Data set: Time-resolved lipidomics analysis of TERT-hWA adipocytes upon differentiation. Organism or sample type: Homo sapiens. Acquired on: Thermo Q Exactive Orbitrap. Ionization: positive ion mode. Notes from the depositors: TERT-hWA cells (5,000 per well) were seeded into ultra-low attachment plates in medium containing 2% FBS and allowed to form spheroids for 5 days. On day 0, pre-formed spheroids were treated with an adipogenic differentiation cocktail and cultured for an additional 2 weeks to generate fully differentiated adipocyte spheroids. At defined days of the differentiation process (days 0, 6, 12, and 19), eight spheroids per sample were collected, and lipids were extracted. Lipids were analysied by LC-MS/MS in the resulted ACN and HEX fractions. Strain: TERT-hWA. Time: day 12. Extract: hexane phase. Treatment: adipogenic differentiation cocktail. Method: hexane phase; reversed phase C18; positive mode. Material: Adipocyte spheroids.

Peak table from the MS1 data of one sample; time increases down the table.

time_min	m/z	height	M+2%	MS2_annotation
18.10	842.7222	4.7e6	-	TG 50:5, C53H92O6 [M+NH4]+
18.10	902.8158	2.6e6	19	C57H108NO6+
18.10	832.7380	1.7e6	-
18.10	891.6659	1.7e6	15
18.10	888.8001	1.3e6	18
18.10	874.7858	1.2e6	-
18.10	860.7713	7.1e5	-
18.10	881.6329	5.4e5	-
18.15	547.4720	1.9e6	-	C35H63O4+
18.15	818.7876	1.4e6	-
18.19	982.7262	4.8e5	34
18.28	792.7079	2.9e8	16
18.28	822.7415	2.2e6	-
18.28	876.8004	2.0e6	23	C55H106NO6+
18.28	865.6480	1.4e6	-
18.28	862.7845	1.4e6	13
18.28	521.4566	1.2e6	-	C33H61O4+
18.28	519.4408	8.2e5	-	C33H59O4+
18.28	549.4873	7.0e5	-
18.28	849.7695	6.6e5	-
18.28	855.6208	4.7e5	38
18.33	844.7379	2.6e7	-	TG 50:4, C53H94O6 [M+NH4]+
18.33	797.6623	2.4e7	15
18.33	813.6363	4.0e6	20
18.37	766.6924	4.8e7	14	TG 44:1, C47H88O6 [M+NH4]+
18.37	868.7379	9.0e6	-
18.37	850.7833	5.3e5	20
18.41	771.6475	5.9e6	14	C47H88O6 [M+Na]+
18.41	873.6937	1.2e6	-
18.41	787.6218	9.8e5	20
18.46	740.6764	3.0e6	14
18.50	920.7694	2.1e6	-
18.50	745.6319	5.4e5	-
18.55	925.7248	6.3e5	-
18.59	849.6936	4.0e6	-	C53H94NaO6+
18.64	832.7386	5.8e6	21
18.64	837.6939	1.8e6	15
18.64	865.6683	1.0e6	-
18.64	853.6678	4.4e5	-
18.69	894.7541	1.3e7	-	TG 54:7, C57H96O6 [M+NH4]+
18.69	899.7093	4.5e6	-	C57H96O6 [M+Na]+
18.69	915.6833	1.5e6	-
18.73	294.9388	6.7e5	-
18.73	498.9013	6.4e5	-
18.77	806.7236	7.9e6	17	TG 47:2, C50H92O6 [M+NH4]+
18.77	811.6789	2.9e6	16	C50H92O6 [M+Na]+
18.77	827.6530	6.7e5	22
18.82	891.6831	6.1e5	-
18.82	273.1674	5.9e5	-
18.87	1072.7395	1.5e6	31
18.87	413.2662	1.3e6	-
18.87	785.6632	6.2e5	14
18.87	420.8849	5.9e5	-
18.91	922.7844	2.4e6	-	TG 56:7, C59H100O6 [M+NH4]+
18.91	780.7082	1.4e6	14	TG 45:1, C48H90O6 [M+NH4]+
18.91	362.9264	1.2e6	-
18.91	927.7407	1.0e6	23	C59H100O6 [M+Na]+
18.91	430.9142	9.8e5	-
18.91	301.1409	8.5e5	-
18.91	436.3421	6.6e5	-	C26H46NO4+
18.96	352.8974	5.6e5	-
19.00	901.7249	3.2e6	21	C57H98O6 [M+Na]+
19.00	917.6999	8.9e5	-
19.00	858.7539	8.5e5	-	TG 51:4, C54H96O6 [M+NH4]+
19.04	925.8023	7.0e5	-
19.04	884.7701	5.2e5	-	TG 53:5, C56H98O6 [M+NH4]+
19.09	896.7689	2.2e7	24
19.09	867.6821	4.2e6	24
19.09	875.7094	2.5e6	-
19.13	846.7542	3.3e8	18	TG 50:3, C53H96O6 [M+NH4]+
19.13	851.7084	2.7e7	17	C53H96O6 [M+Na]+
19.13	870.7529	2.3e7	-
19.13	874.7832	1.2e7	19
19.13	930.8474	2.6e6	20
19.13	919.6959	1.7e6	17
19.13	916.8321	1.5e6	20
19.13	860.7674	1.5e6	-	TG 51:3, C54H98O6 [M+NH4]+
19.13	575.5029	1.3e6	12
19.13	902.8153	1.1e6	-	C57H108NO6+
19.13	888.8017	6.9e5	-
19.13	1130.8157	6.2e5	34
19.13	909.6674	5.5e5	43
19.18	846.6868	1.5e6	26
19.27	820.6127	1.2e6	-
19.27	877.8019	1.0e6	-
19.31	820.7392	9.2e8	17	TG 48:2, C51H94O6 [M+NH4]+
19.31	825.6928	3.2e7	18	C51H94O6 [M+Na]+
19.31	549.4878	5.1e6	10	C35H65O4+
19.31	841.6670	4.4e6	20
19.31	904.8310	4.3e6	20
19.31	547.4721	3.3e6	-	C35H63O4+
19.31	850.7718	2.8e6	-
19.31	893.6797	2.7e6	18
19.31	890.8178	2.2e6	22
19.31	803.7128	9.8e5	42	C51H94O6 [M+H]+
19.31	961.6629	6.3e5	-
19.31	883.6540	6.0e5	63
19.31	820.4563	4.9e5	-
19.36	820.8039	3.4e6	-
19.36	820.8437	2.0e6	-
19.36	821.0021	6.7e5	-
19.36	821.8687	5.6e5	-
19.40	872.7685	2.0e7	-
19.40	1029.6596	5.3e5	-
19.45	794.7239	2.1e8	16
19.45	521.4566	1.5e6	-	C33H61O4+
19.45	523.4727	8.1e5	-
19.45	864.8024	7.7e5	-
19.45	795.8041	6.9e5	-
19.49	799.6787	1.2e7	16
19.49	878.8161	1.3e6	-	C55H108NO6+
19.49	795.7884	4.6e5	-
19.54	815.6532	1.7e6	19
19.54	948.8038	5.8e5	-
19.54	846.8381	4.9e5	-
19.58	768.7081	1.5e7	14
19.63	773.6639	1.5e6	16
19.67	860.7691	7.1e6	-	TG 51:3, C54H98O6 [M+NH4]+
19.67	852.7119	4.5e6	-
19.67	867.6833	1.6e6	25
19.67	865.7247	1.0e6	19
19.72	922.7850	4.1e6	-
19.72	927.7405	8.2e5	-
19.81	834.7545	2.0e7	18	TG 49:2, C52H96O6 [M+NH4]+
19.81	862.7813	1.8e6	-
19.85	898.7847	1.1e7	-
19.85	839.7096	4.4e6	17
19.85	903.7407	2.6e6	-
19.85	855.6840	9.1e5	22
19.85	919.7155	7.3e5	-
19.85	436.3422	5.1e5	-
19.90	901.7261	5.4e5	-	C57H98O6 [M+Na]+
19.94	877.7253	2.9e6	-
19.94	413.2661	9.5e5	-
19.94	950.8157	8.6e5	-	TG 58:7, C61H104O6 [M+NH4]+
19.94	893.7011	7.3e5	-
19.94	301.1409	6.7e5	-
19.94	498.9013	6.0e5	-
19.94	420.8849	5.6e5	-
19.98	808.7392	7.0e6	16
19.98	813.6945	1.7e6	17
19.98	362.9261	1.1e6	-
19.98	430.9138	9.7e5	-
19.98	294.9388	6.7e5	-
19.98	352.8973	5.3e5	-
20.03	929.7557	1.3e6	21	C59H102NaO6+
20.07	924.8003	8.0e6	25	TG 56:6, C59H102O6 [M+NH4]+
20.12	879.7398	2.1e7	18
20.12	902.8150	6.9e6	-	C57H108NO6+
20.12	895.7137	3.7e6	26
20.12	958.8785	1.4e6	24
20.12	888.7991	9.2e5	-
20.12	947.7280	8.0e5	21
20.12	944.8631	6.9e5	29
20.12	874.8553	6.9e5	-
20.12	930.8476	6.5e5	-
20.12	916.8315	4.3e5	-
20.16	874.7853	1.5e8	20
20.16	782.7236	6.3e5	-	TG 45:0, C48H92O6 [M+NH4]+
20.21	886.7846	1.0e6	-	TG 53:4, C56H100O6 [M+NH4]+
20.25	354.2849	6.1e5	-	C17H40NO6+
20.30	869.6975	3.6e6	21
20.30	831.7458	1.1e6	45	C53H99O6+
20.34	848.7705	7.5e8	18	TG 50:2, C53H98O6 [M+NH4]+
20.34	853.7239	3.1e7	18	C53H98O6 [M+Na]+
20.34	900.7996	8.1e6	-
20.34	932.8630	3.6e6	26
20.34	921.7112	2.8e6	20
20.34	575.5032	2.7e6	-
20.34	918.8473	2.0e6	27
20.34	577.5193	1.7e6	10
20.34	911.6816	6.7e5	55
20.34	989.6993	6.0e5	23
20.34	1057.6893	4.8e5	-
20.38	904.8278	1.8e6	-
20.38	848.6613	1.6e6	20
20.38	849.0478	5.3e5	-
20.43	829.7987	3.8e7	17
20.43	828.7922	2.4e6	-
20.43	848.8379	2.0e6	-
20.43	857.8279	6.9e5	-
20.43	891.8207	6.5e5	-
20.52	549.4878	4.5e6	-	C35H65O4+
20.52	822.8198	1.8e6	16
20.52	892.8315	1.4e6	24
20.52	822.8823	5.1e5	-
20.56	822.7551	4.6e8	17	TG 48:1, C51H96O6 [M+NH4]+
20.56	827.7094	2.3e7	18	C51H96O6 [M+Na]+
20.56	906.8476	2.7e6	22
20.56	895.6951	1.9e6	19
20.56	551.5042	1.4e6	-
20.56	805.7281	7.4e5	25
20.56	879.8104	7.2e5	-
20.56	350.3267	4.6e5	-	C19H44NO4+
20.61	843.6835	2.4e6	23
20.61	963.6819	4.6e5	-
20.69	888.8005	3.2e6	-	TG 53:3, C56H102O6 [M+NH4]+
20.69	952.8309	5.6e5	-	C61H110NO6+
20.74	796.7398	5.3e7	15	TG 46:0, C49H94O6 [M+NH4]+
20.74	523.4725	7.6e5	-
20.74	880.8300	5.6e5	12
20.78	801.6950	5.1e6	16	C49H94NaO6+
20.78	817.6694	7.8e5	20
20.78	806.7612	4.5e5	-
20.83	862.7853	1.1e7	24	TG 51:2, C54H100O6 [M+NH4]+
20.83	926.8167	4.0e6	-	TG 56:5, C59H104O6 [M+NH4]+
20.87	867.7406	2.0e6	21
20.87	931.7725	6.7e5	-	C59H104O6 [M+Na]+
20.91	810.7548	1.3e6	-
20.96	825.6950	1.4e6	-
21.00	905.7565	1.0e6	-
21.05	836.7697	6.5e6	18	TG 49:1, C52H98O6 [M+NH4]+
21.05	841.7253	1.5e6	19	C52H98O6 [M+Na]+
21.09	436.3420	4.7e5	-
21.14	902.8161	4.3e7	23	TG 54:3, C57H104O6 [M+NH4]+
21.14	907.7710	9.6e6	21	C57H104NaO6+
21.14	930.8460	2.1e6	-
21.14	923.7451	2.0e6	24
21.23	928.8310	1.6e6	-	TG 56:4, C59H106O6 [M+NH4]+
21.27	876.8723	8.0e5	16
21.27	811.7581	7.2e5	-
21.31	881.7553	2.2e7	20	C55H102O6 [M+Na]+
21.31	905.8319	4.4e6	-	C56H109N2O6+
21.31	603.5345	6.1e5	10	C39H71O4+
21.31	918.8473	5.9e5	-
21.36	876.8015	2.1e8	20	TG 52:2, C55H102O6 [M+NH4]+
21.36	897.7291	3.3e6	25
21.36	960.8942	1.7e6	25
21.36	949.7429	1.0e6	22
21.36	946.8787	9.5e5	24	C60H116NO6+
21.36	933.8648	5.4e5	-
21.45	251.1855	8.5e5	-	C12H27O5+
21.49	954.8469	4.9e5	-	C61H112NO6+
21.54	577.5189	1.4e6	10	C37H69O4+
21.54	920.8636	9.2e5	19
21.54	907.8445	5.3e5	-
21.54	850.6766	4.5e5	-
21.58	850.7863	1.9e8	18
21.58	855.7403	2.0e7	18
21.58	934.8786	1.7e6	20
21.58	923.7266	1.0e6	15
21.58	892.8285	7.1e5	-
21.58	916.8317	7.1e5	-	TG 55:3, C58H106O6 [M+NH4]+
21.62	871.7141	3.0e6	24
21.71	864.8002	2.4e6	25	TG 51:1, C54H102O6 [M+NH4]+
21.80	824.7706	5.5e7	17
21.80	890.8158	1.7e6	-	TG 53:2, C56H104O6 [M+NH4]+
21.80	551.5033	9.7e5	-
21.85	829.7253	1.1e7	17
21.85	845.6993	2.0e6	21
21.85	908.8630	6.2e5	18
21.98	838.7857	9.3e5	20	TG 49:0, C52H100O6 [M+NH4]+
22.07	930.8487	3.7e6	24
22.07	935.8041	1.2e6	21
22.12	956.8646	4.9e5	-	TG 58:4, C61H110O6 [M+NH4]+
22.21	925.7628	5.0e5	23
22.25	909.7886	2.9e6	23	C57H106O6 [M+Na]+
22.30	904.8333	1.2e7	23	TG 54:2, C57H106O6 [M+NH4]+
22.34	369.3519	4.0e7	4	C27H45+
22.34	675.6785	7.8e6	13
22.34	392.2880	1.8e6	-
22.34	680.6338	1.4e6	12
22.34	430.9143	1.1e6	-
22.34	1026.9967	7.6e5	31
22.34	420.8855	6.9e5	-
22.34	419.3161	6.8e5	-	C26H43O4+
22.34	674.6726	5.0e5	-
22.39	362.9265	1.3e6	-
22.39	312.3626	6.8e5	-
22.43	294.9392	7.4e5	-
22.48	488.8731	4.9e5	-
22.52	498.9019	6.5e5	-
22.57	878.8176	1.4e7	20	TG 52:1, C55H104O6 [M+NH4]+
22.61	883.7727	4.1e6	20	C55H104O6 [M+Na]+
22.61	899.7469	6.5e5	22
22.88	852.8024	4.9e6	18
22.88	857.7577	1.7e6	19
22.93	958.8812	1.5e6	25	TG 58:3, C61H112O6 [M+NH4]+
22.97	963.8366	5.9e5	23	C61H112NaO6+
23.16	932.8657	2.3e6	23	TG 56:2, C59H110O6 [M+NH4]+
23.16	937.8212	8.5e5	22	C59H110O6 [M+Na]+
23.57	906.8502	1.1e6	21	TG 54:1, C57H108O6 [M+NH4]+
23.57	911.8052	4.5e5	21
23.79	986.9128	7.0e5	26	TG 60:3, C63H116O6 [M+NH4]+
23.84	880.8338	4.7e5	19	TG 52:0, C55H106O6 [M+NH4]+
23.97	960.8969	1.5e6	23	TG 58:2, C61H114O6 [M+NH4]+
23.97	965.8522	5.8e5	24	C61H114O6 [M+Na]+
24.37	934.8812	7.7e5	22	TG 56:1, C59H112O6 [M+NH4]+
27.02	351.2435	8.4e5	-
27.11	548.5046	4.8e6	8
27.24	526.3623	7.0e5	-
27.24	369.1254	5.3e5	-
27.28	391.2846	7.1e6	-
27.28	329.0053	1.9e6	-
27.28	371.3160	6.9e5	-	C22H43O4+
27.32	279.1594	6.2e6	-	C16H23O4+
27.32	327.0083	2.0e6	-
27.37	327.0783	9.3e5	-
27.37	384.7725	5.8e5	-
27.37	271.1460	4.6e5	-
27.41	545.3399	4.5e5	-
27.59	280.1627	1.1e6	-
27.63	492.4055	5.0e5	-	C30H54NO4+
27.76	284.9615	1.1e6	-	C6H12Cl3O4P [M+H]+
27.80	313.1436	2.4e6	-
27.80	394.3531	5.0e5	-	C21H48NO5+
27.93	438.3794	5.3e5	-	C23H52NO6+
28.24	314.1470	5.3e5	-
28.46	259.1907	5.3e5	-
28.90	286.9585	1.1e6	-
28.90	304.2485	8.6e5	-	C16H34NO4+
28.90	482.4057	4.3e5	-	C25H56NO7+
31.18	287.2220	4.8e5	-
31.27	313.1928	5.9e5	-
31.75	383.2045	4.8e5	-	C18H32NaO7+
31.98	331.0024	6.4e5	-
32.15	335.1256	8.4e5	-
32.24	413.2667	2.8e6	-
32.37	553.4599	7.4e5	-
32.50	569.4339	4.5e5	-
32.55	301.1413	2.0e6	-
32.55	340.9291	5.3e5	-
32.59	420.8854	1.0e6	-
32.59	352.8978	9.2e5	-
32.59	488.8731	8.4e5	35
32.59	556.8606	6.6e5	-
32.59	624.8481	5.8e5	-
32.59	692.8354	5.2e5	-
32.59	326.3783	5.0e5	-
32.59	255.0590	4.6e5	-
32.64	430.9144	1.7e7	2
32.64	362.9266	1.7e7	2
32.64	498.9019	1.1e7	3
32.64	566.8895	8.7e6	3
32.64	294.9393	8.2e6	-
32.64	634.8769	7.0e6	4
32.64	702.8643	5.9e6	3
32.64	770.8517	4.7e6	-
32.64	838.8391	3.6e6	3
32.64	906.8266	2.4e6	5
32.64	974.8142	2.0e6	5
32.64	1042.8022	1.4e6	-
32.64	736.8580	1.3e6	-
32.64	804.8453	1.3e6	-
32.64	668.8707	1.3e6	-
32.64	872.8328	1.0e6	-
32.64	1110.7896	8.7e5	-
32.64	273.1675	8.4e5	-
32.64	940.8204	6.6e5	-
32.64	1008.8085	5.0e5	-
32.64	600.8833	4.8e5	-
32.64	1178.7773	4.8e5	-
32.64	737.3597	4.5e5	-
32.68	378.9007	8.4e5	-
32.68	446.8884	8.2e5	-
32.68	514.8760	6.2e5	-
32.68	310.9131	5.1e5	-
32.68	368.8831	4.5e5	-
32.68	582.8634	4.4e5	-
